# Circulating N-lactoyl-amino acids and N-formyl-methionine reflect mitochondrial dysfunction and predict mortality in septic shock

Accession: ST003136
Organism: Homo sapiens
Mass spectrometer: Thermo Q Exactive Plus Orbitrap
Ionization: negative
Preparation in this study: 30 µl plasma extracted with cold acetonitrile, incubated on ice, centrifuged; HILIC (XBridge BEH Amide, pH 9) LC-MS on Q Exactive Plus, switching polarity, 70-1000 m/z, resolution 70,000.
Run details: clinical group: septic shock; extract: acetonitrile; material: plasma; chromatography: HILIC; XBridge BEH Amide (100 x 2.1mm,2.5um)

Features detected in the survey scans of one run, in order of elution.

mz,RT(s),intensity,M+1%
150.040,274,8.6e5,5
258.075,274,7.9e5,-
300.112,274,6.3e5,10
319.077,274,3.6e5,-
188.036,274,3.1e5,-
146.046,274,3.0e5,-
260.072,274,2.5e5,-
365.120,274,1.8e5,-
279.089,274,1.8e5,-
340.125,274,1.7e5,-
173.057,274,1.5e5,-
337.126,274,1.5e5,-
322.009,274,1.3e5,-
233.021,274,1.0e5,-
119.032,274,7.7e4,-
149.041,274,6.4e4,-
316.035,274,6.4e4,-
334.046,274,5.8e4,-
120.997,274,5.6e4,-
278.093,274,5.5e4,-
362.084,275,9.6e5,15
102.020,275,7.7e5,-
222.098,275,7.0e5,-
371.149,275,6.5e5,-
434.021,275,4.5e5,15
310.108,275,2.9e5,34
82.030,275,2.5e5,-
255.035,275,1.4e5,-
543.079,275,1.2e5,-
119.039,275,8.9e4,-
257.115,275,8.7e4,-
451.988,275,8.6e4,-
298.097,275,7.0e4,-
286.079,275,7.0e4,-
229.083,275,5.4e4,-
177.058,275,4.1e4,-
142.998,275,3.7e4,-
265.056,275,3.3e4,-
151.007,277,7.4e5,-
129.019,277,5.1e5,8
811.047,277,1.4e5,47
432.002,277,1.1e5,-
874.154,277,1.1e5,54
476.032,277,9.9e4,-
211.001,277,9.9e4,-
244.032,277,8.4e4,-
132.030,277,6.3e4,-
259.013,277,6.2e4,-
122.025,277,5.6e4,-
525.123,277,5.1e4,-
119.045,277,5.0e4,-
172.007,277,3.3e4,-
412.039,278,8.8e5,16
437.035,278,7.0e5,15
113.061,278,6.2e5,-
171.041,278,4.8e5,-
410.060,278,4.4e5,18
316.051,278,4.3e5,-
212.002,278,3.9e5,7
319.021,278,3.3e5,-
789.065,278,2.9e5,31
124.023,278,2.7e5,-
393.045,278,2.4e5,34
195.035,278,2.4e5,-
282.997,278,2.2e5,-
215.104,278,1.8e5,-
168.012,278,1.8e5,-
255.088,278,1.7e5,-
163.061,278,1.5e5,-
208.006,278,1.4e5,-
157.051,278,1.4e5,-
366.034,278,1.3e5,-
163.008,278,1.3e5,-
123.997,278,1.2e5,-
745.075,278,1.2e5,35
110.007,278,1.1e5,-
318.013,278,1.1e5,-
98.007,278,9.9e4,-
282.067,278,9.1e4,-
440.034,278,8.1e4,-
522.124,278,6.2e4,-
306.049,278,6.1e4,-
240.022,278,5.9e4,-
324.059,278,5.7e4,-
150.002,278,5.3e4,-
257.017,278,5.3e4,-
408.062,278,5.0e4,-
122.990,278,4.9e4,-
334.062,278,4.9e4,-
127.051,278,4.5e4,-
167.028,278,4.5e4,-
164.016,278,4.4e4,-
274.023,278,3.7e4,-
321.016,278,3.6e4,-
159.066,278,3.6e4,-
328.107,279,1.0e6,12
176.093,279,9.3e5,7
368.049,279,3.5e5,12
94.981,279,2.9e5,-
365.157,279,1.9e5,-
199.059,279,1.8e5,-
326.125,279,1.8e5,-
156.053,279,1.3e5,-
483.151,279,1.2e5,26
153.997,279,1.0e5,-
296.099,279,9.6e4,-
217.119,279,8.3e4,-
529.118,279,8.0e4,-
332.145,279,7.5e4,-
299.099,279,7.1e4,-
334.127,279,7.0e4,-
367.172,279,6.5e4,-
178.072,279,5.3e4,-
315.100,279,4.1e4,-
186.077,279,3.7e4,-
76.970,279,3.7e4,-
199.084,279,3.6e4,-
153.003,279,3.6e4,-
324.130,280,7.6e5,-
101.025,280,6.3e5,-
416.011,280,5.5e5,15
283.030,280,3.5e5,-
430.005,280,2.4e5,-
198.114,280,2.0e5,-
543.281,280,1.6e5,27
511.108,280,1.6e5,-
102.056,280,1.2e5,-
202.109,280,1.1e5,-
282.034,280,1.0e5,-
123.902,280,9.1e4,-
141.067,280,7.5e4,-
892.926,280,7.4e4,-
166.048,280,7.3e4,-
431.985,280,6.4e4,-
325.077,280,6.0e4,-
145.062,280,5.4e4,-
196.058,280,4.5e4,-
192.030,280,3.6e4,-
227.005,280,3.6e4,-
372.021,280,3.6e4,-
205.052,280,3.6e4,-
196.994,280,3.5e4,-
134.036,280,3.1e4,-
213.113,281,2.3e5,-
291.109,281,1.4e5,-
417.152,281,7.4e4,-
534.167,281,6.7e4,-
154.062,281,6.4e4,-
266.580,281,4.9e4,-
125.900,281,3.5e4,-
599.050,282,1.5e5,-
245.140,282,1.5e5,-
257.063,282,7.4e4,-
89.028,282,6.8e4,-
225.088,282,4.0e4,-
226.058,284,4.7e5,8
204.014,284,4.5e5,-
283.078,284,1.7e5,-
142.087,284,1.4e5,-
490.072,284,1.4e5,27
533.078,284,1.1e5,-
201.113,285,8.4e5,8
577.068,285,5.2e5,20
111.031,285,3.2e5,-
403.122,285,2.4e5,-
243.124,285,1.5e5,-
266.014,285,1.0e5,-
782.089,285,9.6e4,-
845.197,285,8.2e4,-
294.993,285,4.5e4,-
327.070,285,3.2e4,-
171.041,286,4.1e5,-
214.102,286,3.1e5,-
958.886,286,1.7e5,35
867.179,286,1.0e5,-
119.050,286,9.7e4,-
93.035,286,8.0e4,-
504.133,286,7.3e4,-
575.103,286,7.3e4,-
106.044,286,7.0e4,-
158.939,286,5.5e4,-
307.084,286,5.2e4,-
660.192,286,4.8e4,-
97.005,286,4.5e4,-
242.985,286,3.5e4,-
152.047,286,3.2e4,-
385.088,287,8.0e5,16
262.070,287,5.0e5,17
112.015,287,4.0e5,-
140.023,287,2.7e5,-
122.000,287,2.5e5,-
468.171,287,2.3e5,-
322.065,287,1.9e5,-
166.003,287,1.8e5,-
383.123,287,1.8e5,-
163.040,287,1.7e5,-
181.064,287,1.2e5,-
305.039,287,1.0e5,-
202.049,287,9.9e4,-
401.062,287,8.8e4,-
